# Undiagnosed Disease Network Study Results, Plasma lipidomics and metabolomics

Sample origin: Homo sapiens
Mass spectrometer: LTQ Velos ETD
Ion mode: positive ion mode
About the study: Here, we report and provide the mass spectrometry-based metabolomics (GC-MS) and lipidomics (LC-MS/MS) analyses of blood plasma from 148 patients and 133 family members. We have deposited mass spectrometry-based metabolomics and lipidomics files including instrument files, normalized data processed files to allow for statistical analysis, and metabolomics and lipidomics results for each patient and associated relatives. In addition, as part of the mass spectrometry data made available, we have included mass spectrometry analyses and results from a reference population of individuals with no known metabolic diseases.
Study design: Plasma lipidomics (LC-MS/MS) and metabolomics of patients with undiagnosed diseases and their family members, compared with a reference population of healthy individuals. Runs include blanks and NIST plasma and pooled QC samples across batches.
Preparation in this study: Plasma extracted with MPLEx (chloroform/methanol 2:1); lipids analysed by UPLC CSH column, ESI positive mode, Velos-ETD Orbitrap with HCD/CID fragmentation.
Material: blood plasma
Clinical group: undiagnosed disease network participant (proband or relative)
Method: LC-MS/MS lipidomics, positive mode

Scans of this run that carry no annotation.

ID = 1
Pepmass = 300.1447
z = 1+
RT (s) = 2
Mass | INTENSITY
:-: | :-:
167.1107 | 9
202.0085 | 7
206.0063 | 12
212.1350 | 26
222.9542 | 22
226.2628 | 7
240.1560 | 17
255.0640 | 9
257.9996 | 15
264.1467 | 14
270.9849 | 10
272.0862 | 9
281.9919 | 49
283.1123 | 100
$$$$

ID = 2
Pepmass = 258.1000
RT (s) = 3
Mass | INTENSITY
:-: | :-:
86.0412 | 26
99.0269 | 79
130.1034 | 10
145.0376 | 11
155.8728 | 11
186.1177 | 16
198.0496 | 12
212.0914 | 23
216.9957 | 16
222.1857 | 13
237.9346 | 10
239.1952 | 32
240.1724 | 100
241.1671 | 81
$$$$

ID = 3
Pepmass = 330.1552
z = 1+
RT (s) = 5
Mass | INTENSITY
:-: | :-:
145.1866 | 8
186.0900 | 42
187.0344 | 5
207.0938 | 100
258.1067 | 6
270.1855 | 5
272.1476 | 7
289.0894 | 4
312.2681 | 12
313.2196 | 14
330.1576 | 50
$$$$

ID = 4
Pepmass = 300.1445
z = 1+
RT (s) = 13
Mass | INTENSITY
:-: | :-:
113.0460 | 7
136.9455 | 13
168.0175 | 8
199.1448 | 7
221.9565 | 8
226.1816 | 13
239.2803 | 9
239.9314 | 20
240.8592 | 7
251.2396 | 10
254.1363 | 16
265.0946 | 12
282.2190 | 100
283.2755 | 80
$$$$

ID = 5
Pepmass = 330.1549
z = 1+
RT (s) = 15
Mass | INTENSITY
:-: | :-:
145.0189 | 11
186.0169 | 35
207.0656 | 100
245.0168 | 4
258.1794 | 12
272.1873 | 9
312.1799 | 8
313.2303 | 21
$$$$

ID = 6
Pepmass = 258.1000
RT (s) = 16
Mass | INTENSITY
:-: | :-:
94.0888 | 6
98.9645 | 19
106.0481 | 10
169.1183 | 13
171.0219 | 21
173.0155 | 17
188.7755 | 7
210.0542 | 9
212.1649 | 11
215.0608 | 20
222.0609 | 9
239.0662 | 7
240.0766 | 83
241.0932 | 100
$$$$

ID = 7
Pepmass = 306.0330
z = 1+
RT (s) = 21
Mass | INTENSITY
:-: | :-:
120.9821 | 19
138.9928 | 49
148.9884 | 15
226.8859 | 10
265.9905 | 10
275.9863 | 3
288.0227 | 2
306.0329 | 100
$$$$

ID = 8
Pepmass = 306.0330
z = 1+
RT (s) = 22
Mass | INTENSITY
:-: | :-:
154.0238 | 20
161.1544 | 32
183.0781 | 18
185.0229 | 16
188.0176 | 25
193.1622 | 23
226.1776 | 19
243.1377 | 46
260.0909 | 34
262.1221 | 25
270.0632 | 27
270.9575 | 25
278.9051 | 47
289.2296 | 100
$$$$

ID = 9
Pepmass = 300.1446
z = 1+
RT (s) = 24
Mass | INTENSITY
:-: | :-:
95.0972 | 21
108.0458 | 7
170.1614 | 5
187.1947 | 6
212.2001 | 6
213.1381 | 13
215.0229 | 5
242.1123 | 8
258.0271 | 8
258.9894 | 7
264.1648 | 11
272.2046 | 5
282.2423 | 67
283.1800 | 100
$$$$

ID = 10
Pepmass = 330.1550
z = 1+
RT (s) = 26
Mass | INTENSITY
:-: | :-:
58.0174 | 4
145.0328 | 12
185.9536 | 37
187.1515 | 6
207.0161 | 100
256.1457 | 5
258.0853 | 8
270.1036 | 5
272.1964 | 7
289.0088 | 6
295.1208 | 7
311.1372 | 5
312.2606 | 14
313.2621 | 14
$$$$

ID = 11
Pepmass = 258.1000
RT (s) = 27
Mass | INTENSITY
:-: | :-:
99.0144 | 32
107.0396 | 6
121.0678 | 9
130.1216 | 7
152.1123 | 6
170.1778 | 10
185.0664 | 14
186.1044 | 9
200.2076 | 6
212.8565 | 6
215.9087 | 22
217.0268 | 19
240.1742 | 49
241.1286 | 100
$$$$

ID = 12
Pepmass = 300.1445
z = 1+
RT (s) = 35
Mass | INTENSITY
:-: | :-:
106.0532 | 11
114.0381 | 9
123.0201 | 9
138.0891 | 11
167.0263 | 9
205.0473 | 9
209.1627 | 16
222.2159 | 8
239.8752 | 22
254.2648 | 9
258.2358 | 9
265.2743 | 20
282.3207 | 66
283.1136 | 100
$$$$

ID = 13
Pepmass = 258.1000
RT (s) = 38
Mass | INTENSITY
:-: | :-:
98.9674 | 28
170.0922 | 8
178.9961 | 6
180.0753 | 12
184.0778 | 11
198.0381 | 8
213.1548 | 10
215.1722 | 11
216.1557 | 6
222.2231 | 8
223.2379 | 12
223.9570 | 6
240.1908 | 81
241.1687 | 100
$$$$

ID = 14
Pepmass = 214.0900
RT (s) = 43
Mass | INTENSITY
:-: | :-:
110.0245 | 11
155.0939 | 8
157.9851 | 31
172.1525 | 28
196.2477 | 65
197.2318 | 100
$$$$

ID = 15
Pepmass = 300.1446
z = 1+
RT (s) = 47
Mass | INTENSITY
:-: | :-:
96.0537 | 5
106.1064 | 9
138.0994 | 7
140.1280 | 5
164.9855 | 19
168.0990 | 22
184.1992 | 13
196.0792 | 5
214.9382 | 10
238.8605 | 5
254.2959 | 8
265.1412 | 21
282.3210 | 100
283.2029 | 85
$$$$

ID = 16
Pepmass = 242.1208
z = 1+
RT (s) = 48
Mass | INTENSITY
:-: | :-:
106.1050 | 7
108.9941 | 13
124.0981 | 10
141.9371 | 9
164.1315 | 17
181.1152 | 7
182.0567 | 28
183.0602 | 5
199.0376 | 22
200.9138 | 23
214.1744 | 16
224.0118 | 100
225.1425 | 28
234.1078 | 11
$$$$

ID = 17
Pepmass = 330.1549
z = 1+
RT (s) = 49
Mass | INTENSITY
:-: | :-:
145.0198 | 10
186.1153 | 44
206.9853 | 100
253.9561 | 5
256.0836 | 5
258.0103 | 11
268.2800 | 9
270.2276 | 5
272.1886 | 8
284.1725 | 4
295.0185 | 6
312.1809 | 26
313.1243 | 21
$$$$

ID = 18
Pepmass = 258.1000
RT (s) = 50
Mass | INTENSITY
:-: | :-:
88.0747 | 5
98.9997 | 55
135.9729 | 8
151.0015 | 7
168.1386 | 7
182.0135 | 9
184.0479 | 9
186.0891 | 8
196.0325 | 6
213.1144 | 5
217.1866 | 13
223.1147 | 11
240.1593 | 100
241.1859 | 64
$$$$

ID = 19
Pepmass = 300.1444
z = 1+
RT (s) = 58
Mass | INTENSITY
:-: | :-:
163.9232 | 9
164.9460 | 10
183.0060 | 11
207.7702 | 5
211.8436 | 13
222.2112 | 7
254.0927 | 4
256.1126 | 6
268.1868 | 6
272.1983 | 8
278.7948 | 7
282.1462 | 54
283.0648 | 100
283.7226 | 6
$$$$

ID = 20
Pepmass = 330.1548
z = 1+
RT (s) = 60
Mass | INTENSITY
:-: | :-:
73.0610 | 6
145.0448 | 8
165.1084 | 4
185.9434 | 31
207.1157 | 100
245.1976 | 4
258.1529 | 8
271.2471 | 5
272.2018 | 10
289.0738 | 5
295.3058 | 7
312.2543 | 8
313.1867 | 15
330.1544 | 56
$$$$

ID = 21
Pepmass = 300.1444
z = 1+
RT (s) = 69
Mass | INTENSITY
:-: | :-:
109.0149 | 7
167.9705 | 16
168.9528 | 7
223.0213 | 7
237.1406 | 12
239.0537 | 15
240.1431 | 15
241.0329 | 15
243.2270 | 8
254.2194 | 8
255.1355 | 9
258.2275 | 24
282.1484 | 100
283.1165 | 88
$$$$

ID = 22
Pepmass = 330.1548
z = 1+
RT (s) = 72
Mass | INTENSITY
:-: | :-:
124.0896 | 4
145.0664 | 4
165.0034 | 7
185.9403 | 33
198.0580 | 5
206.9931 | 100
244.9579 | 7
270.1487 | 6
272.2010 | 6
289.0188 | 6
295.2860 | 6
312.3854 | 24
313.1631 | 14
$$$$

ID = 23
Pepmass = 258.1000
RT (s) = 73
Mass | INTENSITY
:-: | :-:
99.0151 | 25
199.1748 | 13
212.2080 | 8
216.7799 | 16
240.1881 | 48
241.0817 | 100
$$$$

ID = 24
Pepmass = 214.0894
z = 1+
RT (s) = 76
Mass | INTENSITY
:-: | :-:
88.0980 | 24
93.0972 | 13
129.0938 | 7
131.9527 | 7
139.0066 | 18
154.1264 | 37
158.1649 | 42
171.2060 | 38
178.8300 | 21
185.1812 | 7
186.1094 | 7
197.0549 | 100
$$$$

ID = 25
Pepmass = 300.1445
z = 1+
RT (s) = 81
Mass | INTENSITY
:-: | :-:
116.0747 | 4
168.1221 | 10
180.0896 | 7
189.1465 | 7
221.0128 | 5
230.1800 | 16
240.0083 | 13
240.9519 | 16
254.1332 | 14
255.2336 | 5
264.9883 | 12
268.1801 | 4
282.0997 | 38
283.1760 | 100
$$$$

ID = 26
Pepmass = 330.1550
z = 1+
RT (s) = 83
Mass | INTENSITY
:-: | :-:
145.1498 | 5
186.0399 | 22
207.1357 | 100
272.0558 | 8
284.1757 | 6
312.2059 | 9
313.1768 | 14
$$$$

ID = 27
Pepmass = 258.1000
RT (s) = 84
Mass | INTENSITY
:-: | :-:
98.8978 | 70
122.1405 | 8
124.1375 | 9
125.0823 | 9
173.1753 | 21
179.1507 | 5
187.1883 | 8
199.1989 | 21
222.9379 | 12
228.2544 | 5
230.2104 | 5
239.1042 | 17
240.1493 | 100
241.1901 | 73
$$$$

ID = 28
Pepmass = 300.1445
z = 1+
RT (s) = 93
Mass | INTENSITY
:-: | :-:
106.0759 | 11
114.0868 | 12
168.1126 | 9
227.0797 | 12
239.9655 | 18
241.0207 | 8
242.0396 | 19
243.1817 | 13
254.1846 | 26
257.1283 | 18
258.1076 | 7
270.2617 | 7
282.0879 | 81
283.0691 | 100
$$$$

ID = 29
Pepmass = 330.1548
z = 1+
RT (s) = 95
Mass | INTENSITY
:-: | :-:
145.1847 | 12
186.0498 | 19
187.0012 | 6
207.1706 | 100
270.2644 | 4
272.2093 | 19
312.1519 | 9
313.2021 | 21
$$$$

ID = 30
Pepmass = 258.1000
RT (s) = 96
Mass | INTENSITY
:-: | :-:
99.0389 | 34
129.0863 | 10
144.1573 | 11
151.1815 | 16
169.8730 | 17
186.0101 | 15
197.9295 | 19
199.1838 | 23
213.1710 | 24
216.9695 | 28
222.2297 | 25
230.1149 | 17
240.0878 | 85
241.1422 | 100
$$$$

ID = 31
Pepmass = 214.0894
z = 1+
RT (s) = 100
Mass | INTENSITY
:-: | :-:
89.0253 | 11
114.1540 | 7
122.0772 | 4
153.1683 | 4
154.0567 | 5
157.1619 | 10
158.1154 | 20
172.1320 | 15
179.1781 | 10
191.8564 | 34
196.2157 | 71
197.1436 | 100
$$$$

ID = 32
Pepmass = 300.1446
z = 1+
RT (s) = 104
Mass | INTENSITY
:-: | :-:
105.9935 | 8
127.0813 | 15
154.0015 | 19
164.8114 | 11
194.8023 | 13
226.9929 | 10
228.9945 | 22
239.8462 | 9
241.0444 | 14
242.2102 | 11
264.0394 | 15
265.1434 | 29
282.1361 | 100
283.1020 | 94
$$$$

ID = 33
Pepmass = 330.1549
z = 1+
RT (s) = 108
Mass | INTENSITY
:-: | :-:
145.0836 | 11
169.1607 | 5
186.0337 | 27
186.9862 | 5
207.0515 | 100
253.2376 | 5
270.1274 | 7
272.2124 | 7
288.9980 | 4
295.3123 | 5
302.9660 | 5
312.2152 | 15
313.1653 | 16
330.1566 | 41
$$$$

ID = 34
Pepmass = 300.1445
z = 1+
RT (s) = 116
Mass | INTENSITY
:-: | :-:
97.9471 | 5
101.0087 | 6
108.1213 | 4
140.0929 | 8
168.0738 | 6
198.9299 | 6
241.0549 | 9
254.1071 | 7
255.2194 | 6
264.3278 | 6
265.2480 | 16
270.2082 | 5
282.1585 | 35
283.0804 | 100
$$$$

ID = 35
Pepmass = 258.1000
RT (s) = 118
Mass | INTENSITY
:-: | :-:
98.9876 | 40
123.1127 | 8
168.0124 | 8
185.0624 | 10
197.2204 | 10
198.0827 | 24
199.1932 | 17
213.0901 | 10
216.8573 | 11
223.1730 | 20
226.0223 | 6
240.0911 | 87
241.1560 | 100
249.7159 | 10
$$$$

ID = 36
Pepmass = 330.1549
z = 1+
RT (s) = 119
Mass | INTENSITY
:-: | :-:
73.0699 | 5
169.0988 | 9
186.0912 | 19
206.2153 | 5
207.1371 | 100
244.9316 | 7
256.2611 | 5
267.1560 | 7
268.2708 | 7
272.2051 | 7
286.1342 | 4
295.1241 | 6
302.8956 | 4
313.2322 | 12
$$$$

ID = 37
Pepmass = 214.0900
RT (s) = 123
Mass | INTENSITY
:-: | :-:
98.0907 | 11
123.1077 | 12
158.0433 | 45
168.1644 | 26
171.1056 | 15
172.0827 | 6
179.1107 | 9
186.0312 | 11
196.1154 | 100
197.0980 | 60
198.0535 | 8
$$$$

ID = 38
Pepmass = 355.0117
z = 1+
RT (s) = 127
Mass | INTENSITY
:-: | :-:
239.0340 | 6
247.0697 | 17
264.9811 | 7
281.0496 | 5
292.9043 | 46
294.9093 | 91
308.9500 | 100
310.9378 | 29
336.3607 | 7
337.0069 | 50
338.0815 | 5
$$$$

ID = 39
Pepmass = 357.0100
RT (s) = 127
Mass | INTENSITY
:-: | :-:
143.0817 | 2
240.9979 | 1
247.0926 | 11
252.9975 | 2
267.0131 | 3
295.0082 | 2
296.9874 | 17
311.0031 | 16
313.0189 | 2
338.9982 | 1
357.0086 | 100
$$$$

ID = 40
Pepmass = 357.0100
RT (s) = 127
Mass | INTENSITY
:-: | :-:
247.0583 | 10
266.9756 | 6
269.0020 | 6
294.9503 | 33
296.8544 | 49
310.9536 | 100
311.9756 | 16
313.0446 | 15
339.0042 | 60
340.0201 | 6
$$$$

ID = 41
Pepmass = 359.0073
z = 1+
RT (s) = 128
Mass | INTENSITY
:-: | :-:
213.1992 | 6
247.1293 | 10
253.2720 | 5
297.0815 | 38
298.2906 | 12
299.1606 | 38
300.1678 | 11
312.3121 | 12
313.1014 | 100
315.0914 | 17
323.1425 | 5
339.1732 | 13
340.8720 | 64
342.1222 | 12
$$$$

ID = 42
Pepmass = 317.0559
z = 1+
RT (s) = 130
Mass | INTENSITY
:-: | :-:
271.0779 | 100
272.0862 | 6
289.1368 | 57
290.0675 | 11
298.9962 | 56
300.0773 | 5
$$$$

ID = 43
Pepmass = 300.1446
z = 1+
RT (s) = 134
Mass | INTENSITY
:-: | :-:
168.1690 | 10
210.1281 | 11
228.0316 | 14
240.1928 | 14
254.2443 | 24
255.2573 | 22
256.0702 | 81
264.1906 | 18
265.0928 | 11
268.0264 | 32
272.1692 | 42
281.1064 | 14
282.0854 | 100
283.0920 | 81
$$$$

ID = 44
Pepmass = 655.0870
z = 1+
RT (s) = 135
Mass | INTENSITY
:-: | :-:
280.9879 | 11
338.9414 | 100
340.0795 | 8
369.1503 | 12
556.9232 | 6
579.2175 | 5
609.0484 | 45
610.8540 | 7
620.3143 | 6
623.1052 | 7
626.9065 | 11
636.5696 | 8
637.2862 | 13
638.2401 | 9
$$$$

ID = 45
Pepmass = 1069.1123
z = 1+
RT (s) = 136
Mass | INTENSITY
:-: | :-:
655.0013 | 32
971.0604 | 100
972.1379 | 11
1050.9408 | 5
$$$$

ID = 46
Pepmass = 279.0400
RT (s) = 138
Mass | INTENSITY
:-: | :-:
149.0131 | 17
183.1120 | 45
197.0549 | 54
201.0578 | 60
205.0352 | 39
215.0773 | 78
228.9869 | 17
243.0913 | 21
247.0493 | 51
261.0797 | 100
$$$$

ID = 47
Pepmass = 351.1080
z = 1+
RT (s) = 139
Mass | INTENSITY
:-: | :-:
164.1119 | 13
171.1005 | 36
172.0400 | 24
211.1678 | 94
218.0906 | 32
218.9902 | 27
291.1548 | 11
293.1504 | 49
304.3690 | 23
305.3190 | 20
319.0989 | 14
331.3280 | 17
332.3742 | 65
333.3312 | 100
$$$$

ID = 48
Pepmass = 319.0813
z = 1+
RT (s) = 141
Mass | INTENSITY
:-: | :-:
126.1120 | 12
171.9830 | 13
188.0708 | 26
256.0966 | 87
265.9172 | 13
274.1072 | 17
284.0919 | 37
290.0649 | 36
301.2099 | 15
302.1028 | 100
$$$$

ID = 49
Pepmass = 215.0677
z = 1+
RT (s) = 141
Mass | INTENSITY
:-: | :-:
71.0151 | 6
83.0046 | 17
96.9264 | 10
100.9608 | 24
118.9709 | 100
164.9471 | 12
197.0328 | 5
$$$$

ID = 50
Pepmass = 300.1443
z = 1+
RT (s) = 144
Mass | INTENSITY
:-: | :-:
212.2394 | 5
282.0583 | 10
283.1212 | 100
$$$$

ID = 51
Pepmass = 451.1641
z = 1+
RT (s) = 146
Mass | INTENSITY
:-: | :-:
331.1122 | 4
387.1358 | 44
395.0396 | 100
433.0856 | 41
$$$$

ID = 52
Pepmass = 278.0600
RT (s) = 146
Mass | INTENSITY
:-: | :-:
115.1089 | 23
134.1094 | 24
150.9685 | 21
155.0207 | 23
167.1532 | 28
173.1164 | 30
183.0417 | 54
200.0404 | 83
246.0009 | 100
261.0290 | 81
278.0637 | 30
$$$$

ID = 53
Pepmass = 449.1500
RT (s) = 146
Mass | INTENSITY
:-: | :-:
260.9929 | 5
337.0240 | 31
393.0868 | 100
449.1467 | 17
$$$$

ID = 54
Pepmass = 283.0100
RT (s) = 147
Mass | INTENSITY
:-: | :-:
89.0057 | 61
133.0015 | 100
177.0535 | 93
195.0586 | 18
221.1928 | 15
239.1323 | 16
265.1101 | 20
$$$$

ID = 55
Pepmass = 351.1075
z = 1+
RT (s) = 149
Mass | INTENSITY
:-: | :-:
143.0571 | 19
163.0941 | 21
171.1049 | 27
172.1483 | 40
210.0854 | 40
211.1279 | 100
219.1526 | 21
237.8605 | 28
293.0750 | 74
303.3677 | 30
304.2772 | 35
305.2691 | 43
331.3163 | 30
332.3937 | 43
$$$$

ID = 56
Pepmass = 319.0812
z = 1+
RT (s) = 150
Mass | INTENSITY
:-: | :-:
134.9224 | 13
143.1271 | 23
149.0978 | 15
193.2076 | 15
237.0811 | 19
246.8893 | 18
259.1050 | 23
260.9341 | 26
272.1652 | 13
273.1131 | 37
275.3061 | 32
286.9320 | 30
301.2975 | 43
302.1412 | 100
$$$$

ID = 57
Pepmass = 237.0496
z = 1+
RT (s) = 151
Mass | INTENSITY
:-: | :-:
104.1272 | 28
118.9733 | 31
159.1553 | 12
177.0931 | 4
191.0553 | 7
204.9433 | 100
209.1050 | 8
219.1690 | 27
220.0545 | 10
$$$$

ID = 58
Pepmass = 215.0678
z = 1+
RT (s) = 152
Mass | INTENSITY
:-: | :-:
83.0620 | 17
96.9778 | 11
101.0413 | 27
119.0215 | 100
165.0135 | 11
$$$$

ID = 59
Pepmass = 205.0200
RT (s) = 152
Mass | INTENSITY
:-: | :-:
103.9679 | 14
105.0809 | 4
144.9369 | 19
145.9893 | 7
149.0047 | 32
187.1610 | 25
188.0925 | 100
$$$$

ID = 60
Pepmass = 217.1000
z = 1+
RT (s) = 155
Mass | INTENSITY
:-: | :-:
81.1022 | 13
101.0396 | 27
114.9641 | 14
119.0238 | 44
121.0272 | 33
128.9329 | 16
133.0039 | 23
155.1290 | 44
167.1518 | 11
173.0740 | 40
175.0937 | 15
184.9716 | 12
189.0616 | 19
199.0506 | 100
$$$$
